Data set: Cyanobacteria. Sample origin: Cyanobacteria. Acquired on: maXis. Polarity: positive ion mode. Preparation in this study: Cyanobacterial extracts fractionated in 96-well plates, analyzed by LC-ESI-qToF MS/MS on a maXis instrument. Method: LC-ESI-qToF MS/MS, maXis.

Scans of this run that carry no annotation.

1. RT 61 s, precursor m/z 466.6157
<peaks>
90.976 | 11.7
158.962 | 24.9
196.770 | 13.5
200.954 | 18.3
214.252 | 16.2
226.950 | 100.0
242.282 | 42.3
243.287 | 14.1
258.954 | 15.0
277.139 | 13.8
295.195 | 12.6
352.903 | 13.2
357.885 | 14.1
358.424 | 12.0
362.923 | 12.9
391.192 | 15.9
397.229 | 13.8
416.114 | 12.9
430.916 | 21.0
445.188 | 13.2
449.401 | 12.3
464.168 | 12.0
</peaks>

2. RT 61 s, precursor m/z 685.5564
<peaks>
197.130 | 29.3
226.950 | 100.0
242.941 | 33.3
258.948 | 23.2
276.953 | 28.3
362.921 | 26.8
420.139 | 22.7
457.252 | 19.7
463.382 | 20.7
464.824 | 19.7
466.816 | 20.2
550.820 | 22.2
550.876 | 25.3
586.281 | 29.8
616.878 | 20.7
629.132 | 21.2
634.875 | 28.3
666.473 | 24.8
667.033 | 19.7
670.667 | 24.8
683.442 | 36.9
683.512 | 21.2
</peaks>

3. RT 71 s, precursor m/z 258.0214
<peaks>
110.984 | 7.5
123.083 | 10.0
132.957 | 8.8
134.955 | 22.9
136.024 | 11.7
146.935 | 7.2
150.949 | 9.3
152.967 | 8.2
162.980 | 7.7
178.944 | 100.0
179.059 | 9.3
180.061 | 8.4
180.992 | 9.1
189.165 | 9.5
196.954 | 29.6
197.974 | 15.2
208.037 | 10.5
210.937 | 9.6
216.974 | 7.5
219.936 | 7.4
237.930 | 7.7
256.265 | 12.1
</peaks>

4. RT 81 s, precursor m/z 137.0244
<peaks>
97.994 | 28.7
98.990 | 5.1
99.994 | 7.8
106.017 | 7.5
106.999 | 68.2
107.987 | 7.0
116.004 | 100.0
116.034 | 5.5
116.927 | 5.1
116.998 | 5.0
118.017 | 5.3
119.998 | 5.3
120.051 | 5.4
121.034 | 6.1
123.995 | 4.6
125.010 | 17.7
134.980 | 6.8
135.049 | 4.6
</peaks>

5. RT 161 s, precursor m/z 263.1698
<peaks>
72.047 | 5.0
95.047 | 4.5
102.865 | 5.7
120.075 | 4.1
127.826 | 3.9
129.085 | 3.9
130.090 | 6.9
132.930 | 5.1
162.975 | 9.4
165.091 | 6.0
174.989 | 4.2
183.097 | 100.0
184.104 | 15.8
185.116 | 5.3
186.957 | 4.4
187.115 | 5.0
197.969 | 3.9
203.067 | 5.8
212.896 | 4.0
217.083 | 4.0
229.009 | 4.7
237.047 | 4.7
</peaks>

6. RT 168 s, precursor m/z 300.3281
<peaks>
101.003 | 56.9
149.968 | 51.6
164.072 | 55.8
207.848 | 53.7
209.158 | 54.7
210.069 | 53.7
219.101 | 100.0
220.100 | 68.4
220.126 | 60.0
221.021 | 62.1
222.115 | 57.9
222.147 | 51.6
225.066 | 53.7
226.097 | 55.8
229.070 | 54.7
238.057 | 54.7
263.732 | 56.9
278.041 | 54.7
279.117 | 55.8
280.209 | 50.5
285.137 | 60.0
289.090 | 52.6
</peaks>

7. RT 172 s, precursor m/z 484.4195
<peaks>
105.069 | 68.6
107.085 | 68.6
114.127 | 100.0
121.102 | 58.1
145.098 | 61.7
148.136 | 66.3
157.101 | 57.0
175.110 | 62.8
219.075 | 64.0
225.096 | 69.8
229.093 | 58.1
251.127 | 79.1
252.181 | 58.1
253.148 | 73.3
258.993 | 61.7
275.099 | 72.1
275.126 | 91.9
276.120 | 76.8
325.084 | 61.7
394.173 | 58.1
442.697 | 64.0
447.071 | 62.8
</peaks>

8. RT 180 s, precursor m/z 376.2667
<peaks>
129.076 | 43.7
148.086 | 31.1
154.046 | 30.5
173.136 | 31.1
188.110 | 31.7
195.096 | 31.7
203.107 | 44.3
208.141 | 35.3
211.094 | 40.7
222.025 | 32.9
241.103 | 37.1
263.125 | 32.3
285.136 | 47.9
298.114 | 35.9
315.186 | 33.5
316.021 | 32.3
325.329 | 30.5
331.191 | 40.7
343.159 | 44.3
346.152 | 76.1
361.218 | 37.7
374.201 | 100.0
</peaks>

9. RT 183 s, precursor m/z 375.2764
<peaks>
127.020 | 20.6
149.061 | 22.7
151.092 | 21.9
161.037 | 19.3
174.133 | 22.3
177.049 | 23.5
178.086 | 21.4
179.107 | 30.7
205.112 | 20.6
224.115 | 24.8
234.113 | 19.7
236.182 | 23.1
247.123 | 22.3
249.161 | 23.5
257.126 | 19.7
258.072 | 21.4
272.222 | 22.7
279.178 | 20.6
281.143 | 22.3
317.091 | 23.5
355.185 | 20.6
373.198 | 100.0
</peaks>

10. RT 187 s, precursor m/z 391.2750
<peaks>
138.094 | 10.9
151.072 | 14.3
175.074 | 10.0
177.087 | 12.2
205.082 | 12.4
207.096 | 13.7
230.126 | 10.9
231.137 | 10.9
244.105 | 10.5
269.155 | 15.2
285.144 | 29.0
287.152 | 10.7
303.116 | 17.4
305.134 | 27.2
313.172 | 13.5
315.154 | 10.3
327.195 | 13.3
343.148 | 25.5
345.166 | 28.1
346.174 | 13.4
373.201 | 11.2
389.190 | 100.0
</peaks>

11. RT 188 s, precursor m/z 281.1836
<peaks>
113.059 | 41.0
121.061 | 58.3
124.004 | 41.0
147.121 | 40.2
161.095 | 61.4
167.084 | 41.0
180.049 | 40.2
181.089 | 40.2
203.099 | 42.5
215.118 | 41.7
217.011 | 42.5
220.100 | 41.7
221.120 | 40.2
223.133 | 61.4
226.131 | 41.7
243.169 | 40.2
249.105 | 100.0
250.142 | 43.3
255.114 | 42.5
261.153 | 48.0
265.124 | 50.4
279.157 | 81.9
</peaks>

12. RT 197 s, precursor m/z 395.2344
<peaks>
109.062 | 41.7
121.094 | 37.8
133.063 | 48.1
140.051 | 37.8
155.066 | 37.8
158.151 | 37.0
162.059 | 37.8
162.975 | 41.0
173.131 | 40.2
174.096 | 41.7
223.131 | 37.0
225.115 | 36.2
235.042 | 38.6
257.127 | 43.3
264.134 | 46.5
297.079 | 38.6
306.110 | 37.0
315.154 | 56.7
331.203 | 37.0
338.153 | 37.8
393.177 | 59.8
393.226 | 100.0
</peaks>

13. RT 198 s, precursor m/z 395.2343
<peaks>
45.923 | 51.9
173.047 | 50.0
175.113 | 49.0
215.069 | 49.0
217.158 | 49.0
225.191 | 49.0
229.083 | 48.1
230.024 | 51.9
234.110 | 51.9
243.080 | 55.7
249.080 | 73.6
249.161 | 56.6
264.122 | 58.5
280.044 | 50.9
305.135 | 64.1
306.132 | 57.5
350.029 | 56.6
357.210 | 84.9
363.171 | 72.6
364.146 | 51.9
392.219 | 67.0
393.221 | 100.0
</peaks>

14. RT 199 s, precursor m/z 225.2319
<peaks>
99.041 | 75.8
100.109 | 74.2
105.069 | 71.2
128.041 | 93.9
141.956 | 66.7
143.112 | 63.6
146.018 | 63.6
149.103 | 66.7
163.940 | 77.3
164.969 | 84.9
169.045 | 75.8
171.030 | 69.7
181.020 | 74.2
187.002 | 66.7
187.048 | 65.2
191.082 | 68.2
196.939 | 100.0
198.105 | 89.4
205.070 | 87.9
205.098 | 66.7
209.992 | 77.3
216.068 | 66.7
</peaks>

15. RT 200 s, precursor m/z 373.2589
<peaks>
61.929 | 8.4
173.080 | 17.8
175.080 | 12.4
189.091 | 11.1
191.066 | 36.4
215.064 | 7.5
219.094 | 8.8
229.120 | 17.2
231.098 | 17.3
245.139 | 7.5
246.119 | 15.7
265.123 | 8.5
286.153 | 18.7
287.122 | 11.2
312.087 | 8.4
327.157 | 24.7
330.146 | 7.5
331.146 | 9.4
355.181 | 9.3
356.190 | 8.4
371.183 | 100.0
373.254 | 15.1
</peaks>

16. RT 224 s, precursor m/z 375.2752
<peaks>
167.074 | 20.1
179.069 | 28.7
189.084 | 51.5
191.067 | 98.4
192.069 | 36.0
205.075 | 21.3
206.089 | 26.2
220.108 | 25.9
228.116 | 25.9
228.145 | 21.3
229.120 | 37.2
231.096 | 22.0
245.114 | 27.4
246.122 | 48.8
247.123 | 27.1
252.914 | 18.0
279.119 | 18.0
287.123 | 100.0
327.155 | 30.2
337.189 | 21.3
355.183 | 21.6
373.195 | 83.8
</peaks>

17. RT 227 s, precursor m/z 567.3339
<peaks>
185.045 | 56.5
200.110 | 57.7
237.049 | 60.0
253.135 | 100.0
273.071 | 60.0
287.159 | 62.4
305.144 | 58.8
328.054 | 57.7
346.972 | 57.7
354.902 | 64.7
359.147 | 62.4
391.222 | 63.5
416.361 | 57.7
423.661 | 56.5
452.126 | 71.8
452.676 | 74.1
469.961 | 71.8
470.569 | 71.8
519.703 | 60.0
548.079 | 58.8
565.118 | 91.7
565.327 | 85.9
</peaks>

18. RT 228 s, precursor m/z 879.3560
<peaks>
103.051 | 6.9
123.047 | 6.6
156.980 | 5.9
213.107 | 6.0
224.095 | 5.5
323.109 | 5.3
359.143 | 5.7
362.932 | 5.3
388.166 | 6.2
437.189 | 7.6
446.217 | 5.1
449.223 | 5.7
451.097 | 100.0
452.101 | 21.4
453.094 | 5.6
453.163 | 10.9
455.194 | 7.0
537.723 | 5.8
643.595 | 6.3
811.579 | 5.7
818.505 | 5.3
877.456 | 6.3
</peaks>

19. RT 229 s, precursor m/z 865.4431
<peaks>
173.022 | 6.1
205.121 | 6.1
248.958 | 5.6
315.199 | 5.6
383.207 | 6.3
391.199 | 6.4
392.160 | 6.7
415.167 | 6.7
431.182 | 6.4
437.193 | 100.0
438.200 | 34.2
438.266 | 6.4
453.166 | 30.7
454.169 | 15.2
467.079 | 7.9
497.254 | 5.7
503.611 | 8.2
544.231 | 7.1
590.066 | 5.8
638.120 | 6.1
661.444 | 6.3
768.287 | 5.7
</peaks>

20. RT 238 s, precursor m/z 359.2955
<peaks>
107.961 | 38.8
161.016 | 39.6
177.095 | 44.8
179.082 | 42.2
189.060 | 39.6
215.143 | 37.1
220.929 | 36.2
226.126 | 39.6
235.117 | 43.1
238.107 | 43.9
241.161 | 37.9
247.150 | 45.7
275.085 | 38.8
277.871 | 43.9
279.097 | 81.0
282.167 | 37.9
289.204 | 43.1
289.949 | 49.1
297.109 | 50.9
342.222 | 39.6
356.674 | 37.1
357.197 | 100.0
</peaks>

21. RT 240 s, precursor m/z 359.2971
<peaks>
87.035 | 29.9
95.085 | 29.9
129.070 | 32.5
131.079 | 29.9
135.085 | 30.5
137.098 | 38.3
151.891 | 31.2
160.020 | 31.8
167.097 | 34.4
183.099 | 31.2
197.079 | 29.9
211.104 | 31.8
215.140 | 31.2
217.103 | 29.2
218.978 | 33.8
257.154 | 34.4
259.085 | 33.1
292.140 | 34.4
315.062 | 33.8
341.218 | 33.1
341.247 | 37.7
357.205 | 100.0
</peaks>

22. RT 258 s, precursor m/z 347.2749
<peaks>
63.022 | 46.2
131.086 | 43.7
139.112 | 47.9
140.041 | 42.9
163.012 | 45.4
165.093 | 47.9
177.056 | 43.7
214.985 | 42.9
227.103 | 42.9
241.956 | 47.9
245.086 | 47.9
265.110 | 44.5
277.111 | 52.9
277.998 | 51.3
278.934 | 49.6
305.105 | 44.5
313.121 | 68.1
316.973 | 45.4
343.136 | 50.4
345.164 | 60.5
345.201 | 100.0
345.235 | 48.7
</peaks>

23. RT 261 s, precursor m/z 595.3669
<peaks>
165.090 | 54.7
216.912 | 54.7
271.119 | 53.5
335.158 | 55.8
348.688 | 52.3
358.097 | 57.0
389.945 | 51.2
391.125 | 53.5
397.059 | 61.7
400.226 | 59.3
405.162 | 52.3
408.184 | 53.5
437.201 | 51.2
442.024 | 55.8
453.130 | 63.9
466.014 | 53.5
521.426 | 59.3
539.202 | 62.8
553.201 | 51.2
554.274 | 51.2
593.344 | 68.6
595.366 | 100.0
</peaks>

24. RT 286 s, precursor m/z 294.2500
<peaks>
81.871 | 39.4
99.075 | 39.4
124.069 | 37.0
137.131 | 38.6
160.078 | 37.8
160.133 | 67.7
180.026 | 40.2
209.120 | 45.7
214.918 | 100.0
216.099 | 39.4
219.052 | 37.0
219.094 | 47.2
219.130 | 39.4
223.064 | 40.2
226.954 | 40.2
244.965 | 36.2
247.131 | 41.7
252.210 | 36.2
255.253 | 52.7
273.220 | 40.2
274.182 | 60.6
292.128 | 40.9
</peaks>

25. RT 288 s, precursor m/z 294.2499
<peaks>
136.977 | 61.5
139.112 | 52.7
145.066 | 50.6
163.109 | 71.4
173.130 | 51.7
173.172 | 65.9
183.078 | 59.4
193.088 | 48.4
197.020 | 60.4
206.015 | 59.4
209.169 | 50.6
211.125 | 48.4
227.169 | 52.7
232.173 | 49.5
232.804 | 50.6
240.071 | 53.9
254.097 | 70.3
262.150 | 51.7
263.955 | 67.0
275.202 | 50.6
277.212 | 100.0
292.193 | 70.3
</peaks>

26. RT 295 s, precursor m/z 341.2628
<peaks>
99.100 | 31.7
127.075 | 26.0
132.956 | 40.5
142.947 | 40.5
151.108 | 27.2
189.025 | 24.1
209.117 | 28.5
215.181 | 32.3
221.023 | 28.5
229.075 | 26.6
230.073 | 37.3
239.049 | 27.2
253.013 | 34.8
265.178 | 27.9
272.921 | 29.1
302.232 | 27.2
303.191 | 31.7
323.196 | 64.0
324.197 | 29.1
325.174 | 37.3
339.194 | 100.0
341.258 | 29.8
</peaks>

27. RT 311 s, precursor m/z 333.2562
<peaks>
77.883 | 14.0
94.026 | 12.8
124.034 | 28.9
129.908 | 12.4
131.081 | 13.8
136.072 | 48.2
164.102 | 38.3
165.112 | 90.8
177.121 | 15.1
180.100 | 36.7
182.115 | 17.2
194.114 | 37.6
198.106 | 13.3
220.133 | 27.1
245.113 | 14.7
256.759 | 13.5
259.101 | 12.8
276.195 | 39.5
305.110 | 12.8
306.252 | 13.1
318.240 | 100.0
319.241 | 14.9
</peaks>

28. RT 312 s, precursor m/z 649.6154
<peaks>
108.038 | 1.9
150.089 | 2.3
165.112 | 10.6
166.076 | 2.1
167.123 | 2.2
179.000 | 1.9
180.095 | 6.9
194.114 | 3.4
244.162 | 2.2
297.717 | 2.2
318.237 | 7.7
319.252 | 2.9
325.142 | 2.0
334.204 | 3.9
334.237 | 3.2
336.251 | 100.0
337.253 | 22.3
338.251 | 5.4
339.145 | 1.9
534.136 | 2.1
554.270 | 2.0
628.661 | 2.0
</peaks>

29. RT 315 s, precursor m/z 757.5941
<peaks>
169.861 | 47.1
219.131 | 46.1
250.096 | 46.1
313.245 | 45.1
336.248 | 72.6
357.882 | 45.1
363.179 | 49.0
375.220 | 44.1
400.130 | 47.1
423.187 | 44.1
441.255 | 100.0
442.266 | 51.0
457.261 | 43.1
548.157 | 44.1
562.290 | 44.1
595.323 | 45.1
661.076 | 50.0
671.385 | 44.1
720.407 | 49.0
741.383 | 48.0
749.053 | 51.9
754.551 | 52.9
</peaks>

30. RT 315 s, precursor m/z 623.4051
<peaks>
135.004 | 24.4
163.112 | 27.4
178.082 | 19.8
203.174 | 23.9
206.116 | 95.5
301.187 | 28.4
307.157 | 21.3
309.159 | 27.9
310.171 | 26.9
311.192 | 19.8
313.111 | 19.8
334.189 | 21.3
335.139 | 19.8
336.249 | 100.0
347.077 | 22.8
347.103 | 19.8
386.761 | 20.3
432.925 | 22.3
472.186 | 21.8
496.221 | 19.8
506.107 | 34.0
621.693 | 22.8
</peaks>

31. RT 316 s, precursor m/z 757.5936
<peaks>
142.099 | 67.7
155.010 | 64.5
206.113 | 64.5
210.053 | 80.7
211.061 | 77.4
228.028 | 74.2
237.120 | 77.4
246.140 | 67.7
275.088 | 77.4
336.255 | 64.5
355.165 | 66.1
371.173 | 64.5
379.186 | 71.0
401.182 | 72.6
407.219 | 100.0
411.225 | 71.0
446.289 | 83.9
465.293 | 75.8
535.976 | 77.4
673.104 | 69.4
695.326 | 71.0
732.824 | 80.7
</peaks>

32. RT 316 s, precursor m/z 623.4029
<peaks>
140.144 | 16.9
156.147 | 15.3
179.180 | 16.9
206.113 | 61.3
225.119 | 19.9
229.087 | 19.2
230.120 | 16.1
261.130 | 17.2
263.118 | 16.1
277.178 | 16.5
279.253 | 19.9
315.129 | 23.4
318.237 | 18.4
333.204 | 15.3
336.251 | 100.0
337.095 | 16.1
337.179 | 18.0
360.201 | 21.1
381.188 | 17.2
531.319 | 16.1
550.051 | 15.7
556.271 | 16.9
</peaks>

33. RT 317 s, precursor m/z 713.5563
<peaks>
191.033 | 17.9
203.063 | 17.1
227.097 | 20.6
251.106 | 17.1
318.240 | 17.1
335.238 | 17.5
336.254 | 21.4
357.080 | 18.6
357.144 | 17.5
379.184 | 100.0
380.185 | 33.7
382.230 | 18.6
389.258 | 23.0
393.261 | 19.0
400.230 | 17.1
421.331 | 18.3
423.265 | 18.6
425.163 | 18.6
506.304 | 17.5
524.670 | 21.4
525.122 | 21.0
650.172 | 17.9
</peaks>

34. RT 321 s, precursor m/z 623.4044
<peaks>
95.083 | 19.8
165.156 | 20.6
171.025 | 18.5
182.090 | 21.0
186.087 | 18.9
206.114 | 100.0
215.084 | 18.5
233.186 | 18.5
251.096 | 21.4
280.268 | 18.5
287.141 | 18.1
315.122 | 21.0
319.091 | 18.9
336.252 | 70.3
337.245 | 30.0
409.113 | 18.5
438.187 | 18.5
468.306 | 18.9
534.931 | 21.4
603.429 | 22.2
607.043 | 20.6
620.438 | 33.3
</peaks>

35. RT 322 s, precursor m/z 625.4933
<peaks>
153.090 | 6.2
154.121 | 8.6
205.124 | 6.2
206.115 | 7.4
279.234 | 5.8
280.262 | 18.9
293.212 | 8.4
299.198 | 8.4
311.195 | 5.3
318.235 | 7.3
318.653 | 6.7
336.249 | 43.8
337.032 | 5.2
337.249 | 20.2
358.213 | 5.2
360.979 | 6.3
518.588 | 5.8
561.342 | 5.8
580.245 | 5.6
597.806 | 6.3
618.734 | 5.3
623.302 | 100.0
</peaks>

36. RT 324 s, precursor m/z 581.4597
<peaks>
106.123 | 54.2
142.054 | 54.2
156.077 | 69.9
157.043 | 56.6
158.057 | 74.7
173.787 | 51.8
199.095 | 59.1
201.103 | 61.5
214.113 | 67.5
235.068 | 56.6
242.271 | 60.3
263.247 | 63.9
267.090 | 56.6
267.116 | 63.9
296.269 | 51.8
315.178 | 59.1
373.172 | 83.2
406.031 | 53.0
411.168 | 59.1
467.209 | 55.4
469.151 | 100.0
486.244 | 63.9
</peaks>

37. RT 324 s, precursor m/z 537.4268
<peaks>
117.064 | 74.6
135.046 | 74.6
142.004 | 72.9
173.137 | 79.7
195.095 | 78.0
213.040 | 100.0
221.059 | 76.3
241.117 | 93.3
245.105 | 71.2
262.060 | 88.2
272.080 | 81.4
307.094 | 69.5
347.147 | 71.2
354.250 | 72.9
355.155 | 78.0
379.174 | 71.2
401.062 | 71.2
402.231 | 81.4
418.692 | 100.0
461.698 | 88.2
498.996 | 86.5
533.202 | 94.9
</peaks>

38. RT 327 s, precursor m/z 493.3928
<peaks>
155.068 | 38.9
155.092 | 45.4
167.082 | 68.6
187.112 | 41.3
194.112 | 39.7
199.093 | 35.5
233.076 | 37.2
247.087 | 35.5
255.214 | 35.5
271.165 | 39.7
277.165 | 48.8
291.122 | 35.5
297.205 | 36.4
299.198 | 82.6
305.026 | 41.3
315.005 | 47.1
333.127 | 37.2
344.184 | 43.0
355.157 | 100.0
381.802 | 52.9
443.045 | 38.9
491.264 | 44.6
</peaks>

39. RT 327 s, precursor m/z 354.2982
<peaks>
121.022 | 5.1
146.110 | 5.7
149.052 | 7.4
150.064 | 6.6
179.067 | 15.4
187.033 | 5.3
190.094 | 7.4
191.067 | 22.6
201.132 | 6.8
202.063 | 5.3
211.058 | 5.8
213.126 | 23.6
222.030 | 5.6
231.097 | 100.0
232.103 | 6.3
243.102 | 5.4
246.121 | 5.1
257.087 | 6.2
271.129 | 20.1
301.219 | 10.0
339.185 | 10.5
352.223 | 5.9
</peaks>

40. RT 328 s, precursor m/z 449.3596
<peaks>
142.061 | 49.4
165.110 | 51.7
168.069 | 48.3
186.087 | 50.6
195.120 | 55.1
199.090 | 49.4
201.042 | 60.7
209.051 | 51.7
213.034 | 84.3
215.105 | 56.2
241.086 | 55.1
242.919 | 48.3
250.184 | 48.3
252.848 | 59.5
253.065 | 59.5
337.158 | 100.0
361.170 | 56.2
373.167 | 80.9
379.197 | 52.8
401.202 | 48.3
402.167 | 48.3
447.264 | 48.3
</peaks>

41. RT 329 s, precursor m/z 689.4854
<peaks>
134.019 | 4.8
181.017 | 4.7
190.092 | 4.5
191.016 | 4.8
191.065 | 7.5
192.073 | 5.9
219.095 | 5.9
230.127 | 8.2
231.099 | 18.0
232.103 | 7.8
236.777 | 4.5
247.110 | 4.5
250.087 | 4.3
271.127 | 6.7
311.178 | 4.2
339.190 | 9.8
355.161 | 5.0
357.204 | 100.0
358.206 | 31.1
373.167 | 4.5
395.154 | 4.8
451.107 | 4.9
</peaks>

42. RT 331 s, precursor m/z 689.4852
<peaks>
147.966 | 8.5
155.074 | 11.1
167.069 | 8.3
191.067 | 38.3
195.030 | 19.6
206.123 | 7.4
230.127 | 8.2
231.095 | 11.9
232.108 | 7.9
249.109 | 8.8
309.154 | 7.4
311.167 | 8.2
339.195 | 13.2
340.321 | 8.5
350.138 | 8.5
357.203 | 100.0
358.208 | 18.1
361.235 | 28.8
373.162 | 25.2
379.196 | 12.2
675.278 | 7.9
685.129 | 7.6
</peaks>

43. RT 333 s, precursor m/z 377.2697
<peaks>
129.068 | 57.9
134.106 | 57.9
137.128 | 56.6
141.064 | 100.0
145.068 | 60.5
149.996 | 63.2
155.071 | 64.5
171.035 | 63.2
173.131 | 85.5
197.025 | 63.2
213.092 | 76.4
217.032 | 77.7
228.045 | 63.2
238.104 | 61.9
241.107 | 79.0
252.101 | 60.5
258.950 | 64.5
290.124 | 65.8
307.191 | 61.9
360.207 | 57.9
374.214 | 61.9
375.258 | 80.2
</peaks>

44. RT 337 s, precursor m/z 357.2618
<peaks>
120.052 | 18.4
139.033 | 45.0
143.087 | 22.1
147.088 | 18.8
151.036 | 41.7
190.094 | 26.6
191.067 | 100.0
191.091 | 28.8
192.070 | 30.2
216.106 | 25.8
217.091 | 23.2
227.128 | 72.3
231.097 | 41.3
243.102 | 20.7
249.109 | 28.8
271.129 | 41.3
299.201 | 18.8
316.233 | 21.8
317.207 | 33.2
339.194 | 24.7
344.297 | 21.8
355.153 | 20.7
</peaks>

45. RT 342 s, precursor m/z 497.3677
<peaks>
105.071 | 8.8
146.103 | 8.9
169.081 | 8.9
171.038 | 9.6
172.032 | 20.1
190.008 | 8.6
206.114 | 8.8
231.057 | 8.8
236.100 | 14.5
237.126 | 9.2
246.108 | 10.2
253.108 | 19.0
254.102 | 10.2
280.088 | 13.9
299.924 | 8.6
305.135 | 100.0
306.140 | 17.0
323.147 | 13.9
337.193 | 10.2
355.158 | 11.0
453.757 | 8.8
494.315 | 31.1
</peaks>

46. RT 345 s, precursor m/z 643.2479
<peaks>
204.144 | 52.4
207.132 | 61.0
263.123 | 68.3
265.109 | 64.6
283.113 | 58.5
283.160 | 53.6
310.175 | 61.0
318.207 | 73.2
351.278 | 59.7
359.226 | 54.9
361.240 | 100.0
361.273 | 57.3
365.237 | 54.9
407.708 | 68.3
411.688 | 56.1
421.186 | 65.8
437.211 | 68.3
482.297 | 67.0
488.153 | 52.4
501.313 | 78.0
549.993 | 57.3
608.175 | 58.5
</peaks>

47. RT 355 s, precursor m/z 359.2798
<peaks>
150.067 | 3.6
151.035 | 10.6
176.078 | 4.3
176.116 | 4.9
189.089 | 11.4
190.092 | 8.5
191.065 | 4.1
193.080 | 5.1
203.100 | 3.5
229.119 | 4.1
230.126 | 57.3
231.133 | 8.7
241.118 | 4.0
243.128 | 4.2
259.129 | 5.5
270.121 | 4.5
271.130 | 100.0
272.132 | 19.8
341.207 | 12.3
342.211 | 3.5
357.176 | 5.2
357.203 | 5.4
</peaks>

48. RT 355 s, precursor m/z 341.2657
<peaks>
92.867 | 27.1
100.075 | 27.8
117.069 | 31.4
121.032 | 32.9
128.059 | 27.1
133.097 | 30.7
157.029 | 37.9
196.231 | 32.1
202.166 | 27.8
211.143 | 29.3
227.062 | 30.0
227.127 | 57.8
246.107 | 27.1
250.031 | 30.0
250.799 | 27.8
272.094 | 30.7
293.239 | 28.6
302.218 | 27.8
325.213 | 68.6
326.236 | 27.8
339.193 | 100.0
341.268 | 56.4
</peaks>

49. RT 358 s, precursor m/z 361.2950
<peaks>
135.076 | 11.5
137.081 | 8.4
153.055 | 11.2
158.965 | 14.4
179.158 | 7.8
183.115 | 8.2
189.086 | 21.4
207.137 | 8.1
230.127 | 60.4
231.132 | 12.9
250.094 | 8.1
259.127 | 13.3
260.986 | 9.0
262.113 | 12.1
270.114 | 8.9
271.130 | 100.0
272.131 | 18.4
274.172 | 19.5
320.095 | 8.4
341.207 | 11.8
342.215 | 15.8
359.217 | 47.8
</peaks>

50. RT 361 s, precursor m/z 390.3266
<peaks>
133.095 | 62.4
149.022 | 100.0
183.006 | 65.9
184.127 | 63.5
190.007 | 85.9
193.077 | 57.7
248.056 | 52.9
263.099 | 62.4
275.050 | 55.3
277.928 | 73.0
289.110 | 55.3
304.919 | 60.0
305.232 | 52.9
307.814 | 51.8
313.224 | 55.3
321.168 | 60.0
335.031 | 54.1
339.203 | 54.1
349.178 | 73.0
350.184 | 76.5
352.097 | 52.9
360.243 | 57.7
</peaks>

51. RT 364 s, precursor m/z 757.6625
<peaks>
166.084 | 4.2
167.099 | 4.1
199.097 | 4.0
208.845 | 4.1
212.119 | 4.4
222.107 | 9.9
252.732 | 4.4
339.149 | 4.9
354.203 | 4.1
367.207 | 4.0
390.261 | 100.0
391.161 | 4.0
391.263 | 30.7
392.265 | 13.5
394.261 | 4.0
421.164 | 4.2
435.152 | 4.0
447.173 | 4.4
491.216 | 4.0
611.371 | 4.2
612.528 | 4.1
740.072 | 4.1
</peaks>

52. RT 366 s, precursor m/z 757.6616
<peaks>
158.958 | 7.6
161.095 | 8.0
166.083 | 11.4
176.065 | 7.8
180.848 | 7.2
223.124 | 8.3
225.108 | 7.2
229.070 | 7.0
243.128 | 7.6
267.066 | 8.6
328.124 | 7.5
382.021 | 9.6
390.260 | 100.0
390.336 | 7.5
391.261 | 30.6
392.268 | 19.5
395.099 | 7.6
420.030 | 8.5
463.038 | 9.6
477.304 | 6.8
581.378 | 7.0
716.730 | 7.2
</peaks>

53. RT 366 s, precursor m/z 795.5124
<peaks>
120.095 | 59.5
181.105 | 62.2
185.096 | 62.2
222.118 | 66.2
240.739 | 59.5
358.859 | 59.5
387.232 | 58.1
391.264 | 56.8
397.175 | 66.2
437.182 | 63.5
457.257 | 62.2
473.178 | 62.2
473.213 | 60.8
473.923 | 56.8
474.330 | 66.2
539.216 | 56.8
639.826 | 62.2
647.394 | 63.5
660.683 | 71.6
727.471 | 100.0
728.470 | 66.2
792.379 | 59.5
</peaks>

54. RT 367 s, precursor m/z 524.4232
<peaks>
105.069 | 12.3
172.119 | 12.6
250.982 | 13.6
287.080 | 13.9
289.198 | 19.7
296.160 | 13.4
303.198 | 14.2
379.160 | 16.0
382.233 | 22.6
384.889 | 12.6
397.163 | 20.2
436.295 | 16.5
477.030 | 13.4
487.193 | 14.2
498.481 | 14.4
506.322 | 100.0
507.325 | 39.9
508.012 | 13.9
521.321 | 13.1
521.821 | 14.2
522.230 | 18.9
522.341 | 14.4
</peaks>

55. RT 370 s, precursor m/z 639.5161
<peaks>
134.071 | 53.3
161.095 | 51.1
177.128 | 53.3
188.124 | 51.1
189.133 | 58.9
190.916 | 54.4
196.156 | 56.7
207.094 | 53.3
220.138 | 50.0
227.125 | 54.4
230.056 | 56.7
301.143 | 62.3
303.240 | 51.1
319.227 | 57.8
343.145 | 100.0
402.176 | 55.6
439.288 | 50.0
465.173 | 66.7
470.359 | 60.0
493.159 | 50.0
532.591 | 62.3
538.551 | 56.7
</peaks>

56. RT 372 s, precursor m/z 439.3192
<peaks>
140.148 | 21.2
143.077 | 22.5
151.034 | 100.0
203.138 | 23.3
252.146 | 23.7
255.110 | 24.2
267.173 | 23.3
293.180 | 45.4
294.194 | 47.1
295.191 | 24.2
302.215 | 21.2
309.190 | 26.7
325.211 | 21.2
346.140 | 25.4
357.171 | 28.8
359.218 | 25.9
360.223 | 27.1
366.122 | 21.6
373.258 | 25.9
421.239 | 61.0
422.243 | 65.7
437.291 | 36.9
</peaks>

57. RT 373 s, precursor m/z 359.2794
<peaks>
121.025 | 13.7
150.067 | 20.0
151.035 | 11.5
157.099 | 11.4
179.066 | 21.0
185.085 | 11.0
185.138 | 9.0
190.094 | 20.0
191.067 | 100.0
192.069 | 37.8
214.182 | 15.0
215.139 | 49.4
216.142 | 9.6
219.104 | 9.6
220.935 | 12.0
231.097 | 35.4
271.129 | 9.6
301.218 | 17.5
302.226 | 11.2
318.244 | 20.7
341.207 | 14.3
357.170 | 13.7
</peaks>

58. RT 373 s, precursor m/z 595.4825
<peaks>
107.088 | 58.7
155.068 | 58.7
170.985 | 65.3
171.081 | 56.0
226.952 | 58.7
268.091 | 64.0
287.142 | 58.7
291.151 | 65.3
295.172 | 69.3
341.160 | 56.0
344.118 | 74.7
351.232 | 58.7
373.243 | 57.3
375.200 | 73.3
403.130 | 58.7
409.182 | 61.4
462.169 | 58.7
509.289 | 100.0
510.091 | 70.7
523.282 | 58.7
539.073 | 57.3
576.838 | 65.3
</peaks>

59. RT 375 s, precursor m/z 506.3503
<peaks>
135.083 | 25.7
150.095 | 29.9
156.096 | 28.9
164.105 | 100.0
191.073 | 27.3
192.100 | 55.6
195.099 | 25.7
243.054 | 25.7
273.096 | 24.6
291.103 | 26.7
293.226 | 30.5
301.216 | 25.1
346.233 | 28.3
358.953 | 28.3
375.202 | 25.1
391.260 | 24.6
413.740 | 27.3
434.237 | 36.9
438.897 | 29.4
448.294 | 26.7
470.321 | 33.2
478.270 | 36.9
</peaks>

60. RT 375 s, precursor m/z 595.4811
<peaks>
111.036 | 60.9
157.097 | 64.1
171.064 | 84.4
199.111 | 62.5
200.103 | 64.1
225.159 | 76.6
230.107 | 70.3
264.195 | 82.8
301.279 | 90.6
331.165 | 62.5
354.855 | 100.0
357.179 | 92.2
429.220 | 68.8
440.061 | 70.3
494.128 | 82.8
501.249 | 64.1
505.732 | 62.5
510.280 | 65.6
521.276 | 62.5
586.196 | 62.5
592.269 | 64.1
593.601 | 79.7
</peaks>
